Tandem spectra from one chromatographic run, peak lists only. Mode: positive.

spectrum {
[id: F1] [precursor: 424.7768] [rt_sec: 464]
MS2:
'86.0965': 9
'125.0018': 7
'162.9477': 7
'163.0192': 7
'341.1796': 9
'343.1951': 100
'344.1979': 29
'361.2059': 9
'385.2805': 8
'417.3074': 8
}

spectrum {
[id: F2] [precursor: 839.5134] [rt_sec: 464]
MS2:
'146.9806': 9
'184.0744': 100
'575.5042': 16
'576.5023': 9
'577.5156': 13
'721.4741': 12
'780.5539': 46
'781.5529': 15
'782.5572': 15
'836.6577': 9
}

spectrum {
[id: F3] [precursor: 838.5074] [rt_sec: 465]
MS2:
'184.0746': 100
'478.3373': 10
'575.5029': 38
'576.5029': 11
'577.5178': 13
'721.4824': 14
'780.5538': 39
'781.5591': 28
'782.5685': 18
'836.6144': 15
}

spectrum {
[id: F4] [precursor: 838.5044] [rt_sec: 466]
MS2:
'184.0746': 100
'575.5051': 25
'577.5253': 8
'597.4909': 8
'721.4792': 11
'780.5522': 29
'781.5507': 15
'782.5602': 18
'835.6575': 8
'838.5096': 8
}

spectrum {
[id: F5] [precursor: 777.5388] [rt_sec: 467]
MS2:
'146.9858': 9
'184.0747': 100
'185.0801': 7
'597.4882': 18
'721.4775': 78
'722.4834': 30
'723.4968': 14
'773.6060': 7
'774.5449': 12
'775.5676': 8
}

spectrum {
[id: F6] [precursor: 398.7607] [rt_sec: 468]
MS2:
'86.0980': 21
'125.0016': 9
'163.0182': 14
'184.0747': 10
'319.1953': 100
'320.1974': 15
'321.2104': 13
'337.2075': 80
'338.2071': 16
'339.2207': 21
}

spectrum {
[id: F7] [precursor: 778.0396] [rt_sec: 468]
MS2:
'86.0973': 9
'184.0753': 86
'597.4816': 36
'637.5548': 9
'721.4744': 100
'722.4800': 50
'723.4897': 24
'774.5378': 20
'775.5480': 9
'778.0385': 21
}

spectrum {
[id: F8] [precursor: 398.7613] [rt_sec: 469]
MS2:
'86.0982': 16
'125.0029': 10
'163.0156': 21
'295.1954': 13
'319.1945': 81
'320.1984': 24
'321.2113': 17
'337.2063': 100
'338.2105': 20
'339.2204': 25
}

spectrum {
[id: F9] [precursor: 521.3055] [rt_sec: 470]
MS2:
'163.0183': 4
'184.0784': 23
'293.1758': 4
'319.1910': 6
'337.2117': 9
'339.2183': 3
'419.2642': 4
'478.3271': 13
'521.3082': 100
}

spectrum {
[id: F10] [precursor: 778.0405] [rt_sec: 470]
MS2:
'86.0973': 10
'146.9827': 9
'184.0746': 100
'385.2782': 10
'597.4901': 24
'721.4800': 82
'722.4750': 30
'723.4946': 22
'774.6422': 7
'775.5463': 14
}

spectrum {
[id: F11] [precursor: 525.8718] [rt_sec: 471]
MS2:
'319.1937': 32
'320.1970': 12
'337.2058': 58
'338.2071': 14
'339.2214': 21
'357.2368': 9
'398.7652': 12
'478.3300': 100
'479.3316': 24
'524.3647': 9
}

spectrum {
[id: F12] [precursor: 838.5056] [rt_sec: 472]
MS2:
'184.0753': 100
'575.5012': 22
'576.5079': 11
'577.5136': 9
'721.4834': 9
'776.5807': 10
'780.5497': 24
'781.5534': 12
'782.5629': 15
'835.6651': 12
}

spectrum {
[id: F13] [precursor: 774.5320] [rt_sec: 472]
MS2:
'86.0983': 6
'146.9840': 17
'164.0119': 6
'184.0749': 100
'185.0781': 7
'385.2734': 6
'478.3308': 7
'597.4849': 16
'721.4749': 24
'731.5039': 6
}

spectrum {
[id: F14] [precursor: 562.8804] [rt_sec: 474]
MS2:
'319.1940': 34
'321.2118': 10
'337.2046': 37
'339.2234': 15
'398.7632': 17
'399.2672': 6
'478.3315': 100
'479.3390': 13
'480.3352': 10
'504.3379': 8
}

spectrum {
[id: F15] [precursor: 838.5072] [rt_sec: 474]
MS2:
'184.0746': 100
'575.5056': 18
'577.5154': 8
'721.4773': 8
'776.5862': 9
'780.5485': 26
'781.5491': 12
'782.5622': 11
'836.6166': 14
'836.6714': 8
}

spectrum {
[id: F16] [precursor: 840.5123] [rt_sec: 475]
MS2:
'146.9843': 17
'184.0752': 100
'185.0758': 9
'578.5190': 10
'721.4779': 14
'780.5493': 48
'781.5568': 21
'782.5615': 14
'837.6202': 11
'840.5220': 13
}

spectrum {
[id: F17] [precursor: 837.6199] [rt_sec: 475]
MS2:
'184.0744': 100
'575.5037': 15
'576.5070': 8
'577.5175': 5
'780.5508': 23
'781.5549': 7
'782.5648': 10
'783.5711': 6
'835.6001': 6
'835.6756': 5
}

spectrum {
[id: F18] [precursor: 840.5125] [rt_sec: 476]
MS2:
'184.0747': 100
'576.5027': 10
'577.5164': 13
'721.4901': 11
'780.5483': 47
'781.5477': 16
'782.5600': 16
'836.6226': 9
'838.5118': 9
'840.5070': 9
}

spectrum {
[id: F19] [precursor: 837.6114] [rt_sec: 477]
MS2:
'146.9828': 9
'184.0749': 100
'575.5049': 28
'774.5079': 7
'780.5464': 25
'781.5466': 16
'782.5618': 14
'833.5928': 8
'834.5861': 7
'835.6623': 12
}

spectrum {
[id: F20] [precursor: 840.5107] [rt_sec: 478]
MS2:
'184.0750': 100
'185.0797': 9
'577.5173': 7
'597.4858': 9
'721.4801': 7
'780.5479': 26
'781.5533': 14
'782.5557': 15
'783.5606': 7
'837.6381': 8
}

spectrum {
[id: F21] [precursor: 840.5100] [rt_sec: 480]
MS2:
'184.0746': 100
'575.5101': 7
'577.5240': 7
'597.4781': 8
'721.4814': 15
'780.5509': 27
'781.5582': 15
'782.5601': 21
'783.5694': 16
'840.5087': 7
}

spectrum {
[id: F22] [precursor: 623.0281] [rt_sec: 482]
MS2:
'331.9548': 8
'393.9738': 13
'413.9780': 10
'455.9880': 6
'475.9927': 18
'477.9904': 27
'540.0053': 74
'541.0082': 13
'558.0193': 23
'623.0300': 100
}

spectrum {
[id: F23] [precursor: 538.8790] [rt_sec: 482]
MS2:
'319.1949': 45
'320.2012': 12
'321.2126': 18
'322.2141': 9
'337.2051': 51
'339.2228': 19
'398.7595': 14
'399.7697': 12
'478.3282': 100
'479.3352': 38
}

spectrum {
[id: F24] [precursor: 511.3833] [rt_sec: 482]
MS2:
'222.0256': 5
'264.2709': 5
'362.2578': 32
'362.7604': 7
'371.2650': 100
'371.7651': 46
'372.2702': 13
'372.7727': 5
'380.2711': 17
'380.7706': 9
}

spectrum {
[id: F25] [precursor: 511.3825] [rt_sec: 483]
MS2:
'257.1743': 14
'264.2714': 5
'362.2612': 15
'371.2662': 100
'371.7658': 32
'372.2708': 18
'380.2665': 28
'380.7762': 10
'427.2715': 6
'509.2348': 6
}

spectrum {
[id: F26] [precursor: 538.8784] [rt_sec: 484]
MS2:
'319.1951': 23
'321.2080': 6
'337.2070': 25
'339.2210': 13
'398.7595': 9
'478.3293': 48
'479.3319': 14
'535.3223': 25
'536.3263': 100
'537.3300': 30
}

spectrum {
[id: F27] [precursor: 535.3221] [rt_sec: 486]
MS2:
'180.9539': 2
'253.1431': 2
'264.2657': 2
'276.1710': 2
'337.2101': 4
'362.2558': 4
'371.2685': 5
'371.7671': 3
'478.3246': 6
'535.3225': 100
}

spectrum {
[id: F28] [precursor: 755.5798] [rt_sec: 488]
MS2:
'184.0748': 100
'185.0783': 4
'361.2757': 5
'753.5825': 2
}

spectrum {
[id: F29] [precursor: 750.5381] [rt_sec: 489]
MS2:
'184.0738': 20
'361.2745': 100
'362.2779': 21
'364.2622': 23
'385.2753': 58
'386.2802': 16
'392.2923': 41
'611.5359': 23
'612.5452': 14
'725.5593': 17
}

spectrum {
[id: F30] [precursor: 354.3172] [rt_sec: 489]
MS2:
'82.0641': 6
'86.0988': 20
'95.0865': 5
'101.0444': 4
'125.0000': 30
'184.0756': 100
'185.0778': 7
'186.0773': 7
'264.2691': 54
'265.2712': 14
}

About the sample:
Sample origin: Homo sapiens
Mass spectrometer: maXis
Run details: clinical group: inflammatory bowel disease; material: blood serum
Study: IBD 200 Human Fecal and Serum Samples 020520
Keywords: human, fecal, IBD
